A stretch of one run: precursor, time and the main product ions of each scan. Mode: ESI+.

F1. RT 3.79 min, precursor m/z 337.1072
# mass,RelativeIntensity
337.102,100
335.180,77
163.076,9
279.056,9
321.171,9
247.051,8
317.170,8
317.273,8
320.294,8
214.087,7
275.203,7
319.181,7
321.205,7
321.096,6

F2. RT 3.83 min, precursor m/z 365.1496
# mass,RelativeIntensity
133.091,100
165.055,77
123.042,74
247.110,74
363.176,74
167.033,71
363.205,71
336.841,68
167.074,65
249.147,65
195.096,58
243.093,48

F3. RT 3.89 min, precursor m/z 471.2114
# mass,RelativeIntensity
309.149,100
310.148,16
235.064,12
146.093,11
223.135,9
118.042,9
178.084,8
454.213,8
225.159,8
145.071,8
255.099,8
283.169,8
390.149,8
437.028,8

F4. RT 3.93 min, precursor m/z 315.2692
# mass,RelativeIntensity
212.201,100
149.057,13
213.201,11
243.213,6
311.931,6
229.909,5
311.078,5
246.127,4
273.198,4
105.035,4
306.936,4
107.048,4
133.098,4
255.125,4

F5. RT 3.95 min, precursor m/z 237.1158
# mass,RelativeIntensity
163.075,100
105.032,55
164.076,18
104.983,10
109.069,10
152.946,10
109.102,9
166.078,9
217.083,9
235.111,9
215.930,9
103.052,8
203.108,8
135.071,8

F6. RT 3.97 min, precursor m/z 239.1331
# mass,RelativeIntensity
163.075,100
105.033,43
164.078,17
106.037,11
95.086,4
99.045,2
237.106,2

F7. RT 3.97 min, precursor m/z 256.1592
# mass,RelativeIntensity
163.075,100
105.033,25
164.078,12
106.037,7
239.132,5
177.164,4
237.144,4
147.116,4
159.135,4
211.131,3
81.887,3
95.082,3
161.125,3
107.085,3

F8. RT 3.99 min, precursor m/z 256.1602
# mass,RelativeIntensity
163.075,100
105.033,34
164.078,14
103.074,5
95.087,5
106.037,4
121.099,4
165.079,3
239.125,3
127.075,3
148.126,3
117.016,3
135.121,3
153.131,3

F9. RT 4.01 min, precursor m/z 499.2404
# mass,RelativeIntensity
261.109,100
133.087,13
155.100,11
168.106,10
199.121,10
311.294,10
262.112,9
463.304,9
367.194,8
146.091,6
190.122,6
204.772,6
460.651,6
96.090,5

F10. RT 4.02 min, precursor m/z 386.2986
# mass,RelativeIntensity
309.201,100
352.217,71
351.215,58
139.078,50
178.134,50
334.277,50
107.090,44
123.113,44
159.105,44
208.174,44
229.087,42
235.069,42
248.114,42
296.103,40

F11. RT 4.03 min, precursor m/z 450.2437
# mass,RelativeIntensity
433.206,100
434.211,26
448.296,17
447.290,14
345.164,8
435.217,8
143.069,8
155.071,8
393.228,7
125.100,7
127.078,7
391.072,7
159.079,7
344.931,7

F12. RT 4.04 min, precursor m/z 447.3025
# mass,RelativeIntensity
433.206,100
261.110,25
111.042,25
413.216,13
434.210,11
141.091,11
127.075,10
122.069,10
95.046,9
123.078,9
177.135,9
223.126,9
262.101,9
312.211,9

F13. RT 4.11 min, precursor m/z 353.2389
# mass,RelativeIntensity
351.214,100
275.200,48
287.056,48
329.272,48
209.110,44
105.070,42
328.263,42
213.073,40
276.164,40
336.954,40

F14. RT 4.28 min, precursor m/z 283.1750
# mass,RelativeIntensity
107.049,100
189.128,34
133.064,21
108.051,16
147.116,9
147.082,9
121.065,8
157.125,7
128.985,6
107.086,6
163.147,6
159.136,5
231.138,5
135.117,5

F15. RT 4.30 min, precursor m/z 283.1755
# mass,RelativeIntensity
107.049,100
147.080,22
189.128,21
108.052,20
104.060,9
147.117,9
155.973,9
265.161,9
231.213,8
129.087,7
236.097,7
137.098,7
156.072,7
139.106,7

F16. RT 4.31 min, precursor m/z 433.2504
# mass,RelativeIntensity
227.126,100
415.230,80
245.137,55
397.223,35
416.231,18
431.251,17
171.098,16
398.231,11
421.867,9
295.181,9
222.156,9
262.172,9
267.169,9
102.070,8

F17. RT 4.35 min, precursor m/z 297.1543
# mass,RelativeIntensity
257.245,100
107.049,96
275.258,27
277.090,14
274.121,13
103.078,13
258.244,11
275.080,11
108.053,10
95.087,10
257.289,9
125.095,9
229.997,9
277.066,9

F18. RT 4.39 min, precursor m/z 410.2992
# mass,RelativeIntensity
351.215,100
290.157,91
197.118,53
220.095,53
291.130,53
209.151,49
233.119,49
238.990,49
406.263,49
141.112,47
202.103,47
216.140,47
237.103,47
351.255,47

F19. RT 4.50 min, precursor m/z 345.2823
# mass,RelativeIntensity
226.216,100
163.075,23
227.217,12
226.147,9
226.264,9
121.101,8
241.106,8
285.879,8
319.071,8
336.947,8
155.083,8
175.048,8
113.056,8
124.050,7

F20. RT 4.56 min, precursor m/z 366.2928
# mass,RelativeIntensity
307.269,100
262.211,99
349.254,96
263.215,56
157.123,46
158.126,46
308.285,38
126.049,35
350.255,30
175.133,22
240.233,21
321.287,19
278.929,19
215.164,17

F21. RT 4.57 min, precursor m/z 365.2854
# mass,RelativeIntensity
157.123,100
262.212,92
307.272,89
349.258,58
126.052,37
240.231,26
115.075,26
215.162,25
263.216,25
350.258,20
158.123,18
308.272,16
321.286,15
175.132,14

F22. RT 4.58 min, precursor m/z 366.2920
# mass,RelativeIntensity
157.122,100
349.256,76
262.212,51
126.050,39
307.271,38
215.164,28
115.073,26
263.218,26
308.269,23
175.133,19
350.257,18
273.201,17
117.090,14
158.124,12

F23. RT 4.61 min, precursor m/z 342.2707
# mass,RelativeIntensity
240.231,100
241.234,10
283.192,5
163.074,3

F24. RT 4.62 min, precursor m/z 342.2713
# mass,RelativeIntensity
240.231,100
241.235,14
283.188,11
163.074,5
105.033,5
164.078,4
199.168,4
242.236,3
284.195,2

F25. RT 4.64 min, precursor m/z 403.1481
# mass,RelativeIntensity
373.092,100
343.044,96
183.030,76
388.117,76
211.023,72
374.093,66
231.066,64
259.061,62
357.276,62
357.056,60
330.076,58
168.003,56
301.076,52
335.933,52

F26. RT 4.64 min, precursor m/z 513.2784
# mass,RelativeIntensity
221.141,100
133.101,90
245.070,79
434.309,71
511.292,71
283.265,64
497.320,64
190.119,62
177.111,60
124.083,57
144.075,57
210.112,57
404.714,57
425.681,57

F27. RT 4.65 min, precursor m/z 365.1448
# mass,RelativeIntensity
354.254,100
252.123,82
315.939,79
323.127,79
123.005,75
189.087,75
307.086,75
307.183,75
121.037,71
331.187,71
280.149,68

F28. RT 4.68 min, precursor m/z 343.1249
# mass,RelativeIntensity
240.232,100
163.073,41
241.235,25
105.034,16
281.085,14
313.066,8
325.073,7
282.083,6
316.936,6
273.116,6
193.012,5
123.119,5
135.080,5
161.057,5

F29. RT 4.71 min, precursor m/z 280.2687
# mass,RelativeIntensity
250.253,100
251.261,83
262.250,83
278.247,71
235.245,59
248.240,59
107.073,56
196.203,56
201.073,56
213.916,56
265.138,56
121.109,54
225.153,51
244.921,51

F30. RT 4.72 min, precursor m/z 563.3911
# mass,RelativeIntensity
133.086,100
168.121,68
124.080,62
502.053,62
166.091,60
102.068,57
469.397,57
188.106,53
378.352,53
129.073,49
210.121,49
221.138,49
543.271,49
177.114,47

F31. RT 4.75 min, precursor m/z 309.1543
# mass,RelativeIntensity
155.082,100
149.062,91
176.081,89
162.070,84
235.077,80
291.191,80
216.109,75
255.106,75
133.062,68
161.058,68
206.100,68
119.051,64
185.100,64
281.153,61

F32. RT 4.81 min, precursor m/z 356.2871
# mass,RelativeIntensity
297.204,100
213.182,36
298.209,24
195.172,20
126.136,15
314.294,15
120.094,14
341.296,14
354.220,14
199.093,13
211.073,13
266.046,13
295.283,13
107.083,12

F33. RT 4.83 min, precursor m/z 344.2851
# mass,RelativeIntensity
240.229,100
285.205,91
163.074,74
241.234,59
293.204,54
164.076,51
119.087,37
286.928,37
275.190,34
340.268,34
127.109,33
148.982,33
156.980,33
290.150,33

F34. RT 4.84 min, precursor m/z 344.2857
# mass,RelativeIntensity
285.205,100
163.075,73
109.100,64
240.232,62
105.032,57
311.227,38
248.205,34
309.204,34
292.148,32
166.943,31
342.664,31
323.243,30
128.981,29
288.189,29

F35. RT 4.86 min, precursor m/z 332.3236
# mass,RelativeIntensity
149.058,100
330.231,76
316.283,31
98.985,23
270.277,21
79.044,15
150.065,14
153.131,14
270.903,14
102.094,13
219.880,13
147.121,12
205.199,12
317.209,12

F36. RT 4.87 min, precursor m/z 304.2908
# mass,RelativeIntensity
286.272,100
268.263,61
161.064,19
169.983,19
212.068,18
287.273,18
121.105,16
133.061,16
230.247,16
104.072,15
250.245,15
193.138,14
257.263,14
285.143,14

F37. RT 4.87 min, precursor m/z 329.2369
# mass,RelativeIntensity
98.983,100
174.992,70
286.278,65
105.035,60
285.275,60
270.279,55
304.291,45
281.172,43
194.067,40
260.154,40
293.210,40
154.136,38
262.124,38
286.888,38

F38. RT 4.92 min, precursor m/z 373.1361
# mass,RelativeIntensity
183.030,100
358.103,69
371.203,64
299.053,56
271.066,54
343.072,52
135.045,46
111.084,44
226.061,43
348.923,41
199.034,39
283.082,38
307.208,38
133.031,36

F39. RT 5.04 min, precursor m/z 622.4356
# mass,RelativeIntensity
337.107,100
287.960,63
136.117,56
213.021,54
133.085,50
526.155,50
223.096,48
227.057,48
169.066,46
362.137,46
540.864,46
201.104,44
166.091,42
548.008,42

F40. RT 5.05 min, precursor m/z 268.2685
# mass,RelativeIntensity
250.251,100
238.249,86
137.135,71
123.114,50
217.197,47
238.130,34
107.085,33
233.225,33
208.211,31
106.001,30
121.103,29
139.107,29
251.247,29
105.029,27

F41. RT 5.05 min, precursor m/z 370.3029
# mass,RelativeIntensity
368.335,100
190.953,86
311.218,86
288.929,77
266.247,71
329.936,69
352.217,69
363.234,69
219.176,66
270.062,66
333.173,66
238.108,63
335.226,63
157.102,60

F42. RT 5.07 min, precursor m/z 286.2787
# mass,RelativeIntensity
268.263,100
269.264,29
265.246,11
238.250,10
109.100,9
103.075,8
239.258,7
163.147,7
177.164,6
198.043,6
251.265,6
128.113,5
103.121,5
117.091,5

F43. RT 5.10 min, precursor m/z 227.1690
# mass,RelativeIntensity
153.126,100
149.133,84
135.117,57
177.127,36
107.086,32
195.136,24
209.153,23
151.110,20
136.121,20
111.078,15
150.136,14
133.099,12
159.114,11
97.064,11

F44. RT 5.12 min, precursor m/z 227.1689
# mass,RelativeIntensity
153.127,100
149.132,78
135.117,65
177.126,45
151.111,37
209.151,31
139.075,21
195.137,19
154.130,18
107.086,17
133.101,14
159.118,13
97.064,11
167.144,11

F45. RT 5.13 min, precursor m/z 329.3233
# mass,RelativeIntensity
268.263,100
269.267,10
125.091,6
99.044,5
270.275,4
109.102,4
281.159,4
285.276,4
271.148,4
287.279,3
293.124,3
309.163,3
149.059,3
286.287,3

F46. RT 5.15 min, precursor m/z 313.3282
# mass,RelativeIntensity
268.263,100
149.060,45
269.268,42
105.035,27
294.279,20
181.127,19
118.076,18
311.215,18
141.006,17
253.252,17
257.215,17
106.084,17
107.083,17
125.093,17

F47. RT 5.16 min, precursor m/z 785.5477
# mass,RelativeIntensity
268.263,100
371.326,96
372.329,29
269.266,15
373.333,5
211.203,4
270.267,3

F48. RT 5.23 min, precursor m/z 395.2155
# mass,RelativeIntensity
177.091,100
105.034,16
273.167,16
178.095,15
201.113,11
123.044,9
393.299,6
101.061,5
377.200,5
111.042,5
106.036,5
177.143,5
368.189,5
378.207,5

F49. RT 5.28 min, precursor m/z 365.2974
# mass,RelativeIntensity
173.148,100
129.069,57
323.086,49
208.079,47
149.096,43
231.144,43
327.287,41
175.127,39
248.211,39
320.899,39
115.110,37
125.095,37
247.135,37
250.132,37

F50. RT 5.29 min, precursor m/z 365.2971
# mass,RelativeIntensity
173.152,100
117.090,64
115.110,59
116.114,49
118.087,35
249.143,34
255.087,34
322.175,32
295.208,31
333.166,31
334.706,31
165.091,28
231.195,28
233.982,27

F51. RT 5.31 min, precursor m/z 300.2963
# mass,RelativeIntensity
282.278,100
283.282,23
252.268,13
257.248,7
264.269,6
253.272,2
284.285,2

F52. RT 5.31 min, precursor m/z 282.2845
# mass,RelativeIntensity
264.265,100
252.266,95
265.256,58
91.057,42
135.119,42
151.147,40
133.982,39
266.253,37
153.131,35
163.079,35
111.076,32
124.048,32
156.075,32
213.123,32

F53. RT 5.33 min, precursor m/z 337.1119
# mass,RelativeIntensity
335.218,100
261.223,38
331.223,36
135.124,31
238.073,30
258.109,30
283.165,28
334.280,28
116.932,27
163.107,27
202.078,27
97.063,26
236.889,26
249.117,26

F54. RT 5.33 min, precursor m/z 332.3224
# mass,RelativeIntensity
149.060,100
105.033,26
150.063,11
106.035,10
314.302,7
319.277,6
332.319,6
135.114,5
147.068,5
177.130,5
193.124,5
261.229,5
141.128,5
195.038,5

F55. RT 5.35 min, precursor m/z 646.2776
# mass,RelativeIntensity
337.104,100
149.059,60
315.121,27
105.033,17
332.147,7
150.062,7
316.125,7

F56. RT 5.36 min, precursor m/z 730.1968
# mass,RelativeIntensity
416.065,100
434.076,94
149.060,35
417.067,24
178.999,20
312.035,20
435.079,17
160.991,14
197.010,13
105.031,13
366.660,10
419.057,9
418.217,9
117.003,8

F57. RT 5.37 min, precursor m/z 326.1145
# mass,RelativeIntensity
105.032,100
285.279,85
149.060,77
267.263,54
303.066,44
303.284,41
314.139,32
249.256,30
308.265,26
183.038,25
109.098,24
309.245,24
121.037,23
149.130,23

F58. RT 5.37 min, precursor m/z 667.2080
# mass,RelativeIntensity
353.077,100
354.081,44
355.080,17
287.012,7
149.060,7
373.222,6
500.251,6
401.062,6
391.119,5
488.198,5
188.101,5
213.114,5
273.119,5
301.147,5

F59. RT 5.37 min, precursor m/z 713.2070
# mass,RelativeIntensity
399.074,100
417.085,52
400.076,28
149.058,23
105.032,19
337.109,15
215.023,13
197.012,12
371.082,10
179.000,10
249.045,10
315.123,10
418.085,10
389.093,8

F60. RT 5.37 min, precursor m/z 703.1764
# mass,RelativeIntensity
407.055,100
409.051,34
389.043,33
160.990,33
408.059,25
391.046,25
149.060,18
197.012,15
215.020,14
390.057,13
178.997,12
125.095,11
267.048,10
243.151,10

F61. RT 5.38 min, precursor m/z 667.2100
# mass,RelativeIntensity
353.078,100
354.080,52
355.075,23
487.131,12
151.071,11
355.220,11
188.104,10
311.850,10
356.243,10
615.783,10
665.300,10
112.090,10
398.677,10
421.176,10

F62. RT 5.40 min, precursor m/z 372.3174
# mass,RelativeIntensity
149.058,100
105.032,43
313.237,38
242.122,22
231.132,21
205.127,19
133.086,18
172.099,18
209.188,18
295.204,18
106.071,17
255.236,17
267.049,17
111.084,17

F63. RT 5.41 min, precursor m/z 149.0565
# mass,RelativeIntensity
149.059,100
105.034,35
111.028,5
113.965,5
131.978,5
130.962,5
132.001,5
106.036,5

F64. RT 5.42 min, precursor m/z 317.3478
# mass,RelativeIntensity
149.059,100
150.064,30
105.033,15
106.086,5
220.119,4
98.954,3
224.071,3
141.953,3
159.974,3
177.089,3
212.081,3
220.045,3
261.191,3
161.051,3

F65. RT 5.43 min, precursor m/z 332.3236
# mass,RelativeIntensity
149.059,100
105.033,35
150.062,17
106.035,9
197.081,5
271.132,4
173.136,4
269.158,4
308.942,4
195.038,4
249.199,4
330.301,4
224.056,3
330.182,3

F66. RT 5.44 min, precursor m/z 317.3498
# mass,RelativeIntensity
149.060,100
105.033,19
150.063,18
214.061,9
141.956,7
163.114,6
315.192,6
183.139,5
230.096,5
301.228,5
111.117,5
156.137,5
157.996,5
189.068,5

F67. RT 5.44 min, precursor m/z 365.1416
# mass,RelativeIntensity
331.220,100
141.126,83
345.145,83
116.097,80
125.095,80
241.106,80
151.005,77
173.086,73
145.100,70
119.087,67
171.120,63
248.161,63
363.209,60
151.110,47

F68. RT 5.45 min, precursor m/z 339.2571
# mass,RelativeIntensity
337.104,100
141.955,6
337.229,6
247.122,5
253.111,4
299.156,4
97.968,4
280.259,4
303.158,4
157.998,4
291.079,4
127.994,4
181.121,4
265.125,4

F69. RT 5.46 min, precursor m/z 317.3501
# mass,RelativeIntensity
149.059,100
150.063,34
105.033,29
258.278,12
309.680,11
279.227,11
163.145,10
245.225,10
158.123,9
305.263,9
175.154,9
177.141,9
225.058,9
301.213,9

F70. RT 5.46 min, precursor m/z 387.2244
# mass,RelativeIntensity
191.105,100
237.147,51
385.315,39
384.312,27
107.051,20
192.111,19
147.081,17
173.092,16
174.100,12
129.067,11
282.278,11
238.155,11
385.243,11
131.048,10

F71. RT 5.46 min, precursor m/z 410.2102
# mass,RelativeIntensity
323.163,100
359.241,76
127.051,71
319.145,71
247.119,68
277.894,68
212.056,65
348.169,65
350.157,65
281.219,62
98.098,59
109.065,59
164.945,59
196.039,59

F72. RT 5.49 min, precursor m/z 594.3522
# mass,RelativeIntensity
337.103,100
311.126,32
338.108,19
312.126,13
339.106,11
123.045,8
337.236,8
147.112,7
189.010,7
313.120,7
338.211,7
511.241,7
117.089,6
263.203,6

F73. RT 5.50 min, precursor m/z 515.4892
# mass,RelativeIntensity
258.242,100
258.277,26
259.243,16
259.283,12
240.236,8
241.232,7
121.101,6
149.099,6
251.042,6
282.243,5
341.245,5
260.138,5
260.164,5
475.213,5

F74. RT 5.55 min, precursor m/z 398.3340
# mass,RelativeIntensity
123.124,100
125.064,92
296.182,92
107.085,84
251.196,84
343.224,84
339.259,80
351.953,76
387.115,76
396.224,76
209.965,68
340.252,56

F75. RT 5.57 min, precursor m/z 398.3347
# mass,RelativeIntensity
339.251,100
209.118,54
209.964,54
352.972,48
125.097,44
363.249,44
142.117,43
311.119,43
149.142,37
148.112,35
217.080,35
249.152,35
135.117,33
149.057,33

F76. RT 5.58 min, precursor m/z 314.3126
# mass,RelativeIntensity
296.294,100
149.059,30
297.296,21
266.283,10
95.085,7
312.319,7
105.031,7
278.280,7
272.266,6
263.235,6
271.155,6
312.134,6
295.224,5
141.086,4

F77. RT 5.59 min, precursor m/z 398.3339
# mass,RelativeIntensity
339.254,100
359.256,79
365.254,68
105.068,65
115.050,65
396.275,65
227.135,62
289.944,62
329.182,62
355.261,62
209.113,59
237.186,59
303.193,59
345.256,59

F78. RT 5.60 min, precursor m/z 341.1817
# mass,RelativeIntensity
191.106,100
135.079,35
325.145,30
133.063,27
173.095,25
192.109,24
163.075,24
326.146,12
240.234,12
161.092,9
105.031,9
131.085,9
106.074,8
339.111,8

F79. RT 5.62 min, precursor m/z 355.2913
# mass,RelativeIntensity
191.106,100
263.238,16
161.096,15
123.117,12
337.275,9
245.229,9
338.287,9
272.237,7
167.092,7
353.224,7
117.068,7
107.048,6
155.142,6
135.087,6

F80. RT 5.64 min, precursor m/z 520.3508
# mass,RelativeIntensity
157.123,100
124.999,65
115.076,62
104.106,53
184.078,49
129.068,34
394.820,31
175.130,29
452.651,29
155.105,28
285.278,28
99.080,27
125.093,27
233.174,26

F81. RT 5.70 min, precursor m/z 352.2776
# mass,RelativeIntensity
263.237,100
173.152,77
245.230,65
137.132,60
174.153,58
183.109,56
148.121,54
263.774,51
310.128,51
117.098,49
237.106,49
123.115,47
179.184,47
219.097,47

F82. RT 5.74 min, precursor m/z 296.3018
# mass,RelativeIntensity
257.247,100
275.257,55
239.237,42
149.096,38
125.093,36
95.087,35
228.104,35
131.110,33
170.094,33
201.189,33
121.098,32
165.162,32
258.247,32
165.045,30

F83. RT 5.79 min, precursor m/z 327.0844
# mass,RelativeIntensity
285.277,100
286.280,33
233.034,26
152.059,24
303.287,24
267.263,24
227.086,22
218.891,19
325.269,19
138.994,17
152.084,17
169.064,17
95.085,16
300.261,16

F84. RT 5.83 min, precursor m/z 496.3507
# mass,RelativeIntensity
184.072,100
104.106,51
437.161,36
441.804,28
410.260,27
105.107,26
179.123,25
259.132,24
316.286,24
434.136,24
478.331,24
209.122,23
396.339,23
459.303,23

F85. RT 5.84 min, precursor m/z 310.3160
# mass,RelativeIntensity
135.043,100
291.197,100
281.307,88
280.297,83
292.297,72
246.976,67
245.192,65
258.128,63
283.165,58
294.181,55
249.135,53
284.968,53
141.166,47
292.203,47

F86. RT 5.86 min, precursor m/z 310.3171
# mass,RelativeIntensity
239.232,100
151.098,60
238.910,53
215.177,51
292.296,51
209.110,49
97.065,47
127.111,45
258.988,45
259.068,45
277.179,45
165.170,43
220.080,43
218.029,40

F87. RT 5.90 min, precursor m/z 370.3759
# mass,RelativeIntensity
163.077,100
368.142,91
105.032,40
316.028,37
150.983,36
253.138,34
197.014,33
120.101,31
169.121,31
279.230,31
102.089,30
227.129,30
276.101,30
326.339,30

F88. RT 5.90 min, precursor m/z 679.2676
# mass,RelativeIntensity
337.103,100
365.137,65
338.109,17
677.423,15
677.329,12
105.035,11
339.108,11
201.163,8
453.248,8
164.073,8
146.093,7
334.179,7
366.153,7
514.415,7

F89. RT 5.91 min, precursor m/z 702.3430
# mass,RelativeIntensity
365.135,100
163.076,34
343.153,13
105.034,10
164.078,6
344.155,5
360.347,4
106.035,3
360.177,2

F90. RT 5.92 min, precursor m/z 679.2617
# mass,RelativeIntensity
337.104,100
365.137,63
338.113,28
366.144,12
339.111,12
348.719,10
329.691,9
201.144,9
337.153,9
241.115,8
335.321,8
673.404,8
646.757,8
166.091,8

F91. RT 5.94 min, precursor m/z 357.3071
# mass,RelativeIntensity
163.076,100
105.034,27
339.290,16
121.102,15
342.337,11
266.258,11
341.252,9
355.271,9
179.086,8
265.255,8
215.022,8
149.132,7
325.101,7
333.180,7

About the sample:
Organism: Homo sapiens
Instrument: maXis
Study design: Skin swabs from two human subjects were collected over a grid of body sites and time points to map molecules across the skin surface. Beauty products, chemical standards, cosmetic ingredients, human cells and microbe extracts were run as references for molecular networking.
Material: skin swab
Project: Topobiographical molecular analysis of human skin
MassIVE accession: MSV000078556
